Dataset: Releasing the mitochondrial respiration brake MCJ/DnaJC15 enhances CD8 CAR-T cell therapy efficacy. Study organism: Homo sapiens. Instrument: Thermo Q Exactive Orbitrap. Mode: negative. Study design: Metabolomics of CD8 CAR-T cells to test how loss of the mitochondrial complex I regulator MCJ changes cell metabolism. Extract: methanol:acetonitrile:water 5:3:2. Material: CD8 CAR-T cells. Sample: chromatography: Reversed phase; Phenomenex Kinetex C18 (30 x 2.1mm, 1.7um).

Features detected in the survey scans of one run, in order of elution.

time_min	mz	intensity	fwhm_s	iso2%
0.05	150.933	1.1e3	9	-
0.06	138.030	1.8e3	3	-
0.06	167.045	1.4e3	5	-
0.06	177.888	1.3e3	5	-
0.06	573.130	1.2e3	3	-
0.06	237.916	1.4e3	9	-
0.06	196.885	1.2e3	3	-
0.07	128.009	2.1e3	8	-
0.07	171.019	1.9e3	9	-
0.07	184.858	1.7e3	7	-
0.07	157.061	1.7e3	7	-
0.07	109.028	1.4e3	3	-
0.07	202.909	1.1e3	9	-
0.08	105.044	1.5e3	5	-
0.08	226.830	1.5e3	3	-
0.08	145.898	1.4e3	4	-
0.08	235.820	1.4e3	7	-
0.08	141.923	1.2e3	3	-
0.08	180.059	1.2e3	6	-
0.09	139.039	2.6e3	4	-
0.09	208.939	1.7e3	9	-
0.09	218.958	1.3e3	6	-
0.10	116.933	3.6e3	5	-
0.10	123.910	1.8e3	7	-
0.11	116.924	3.2e3	5	-
0.11	153.066	1.6e3	6	-
0.11	82.016	1.3e3	6	-
0.11	84.044	1.3e3	6	-
0.11	132.065	1.2e3	3	-
0.12	637.142	2.3e3	6	-
0.12	160.976	1.4e3	5	-
0.12	191.856	1.1e3	6	-
0.12	95.012	2.4e3	6	-
0.12	155.886	1.9e3	7	-
0.12	138.066	1.7e3	6	-
0.13	163.039	2.3e3	5	-
0.13	142.943	2.0e3	9	-
0.14	144.065	1.9e3	5	-
0.14	131.081	1.5e3	8	-
0.14	175.961	1.4e3	4	-
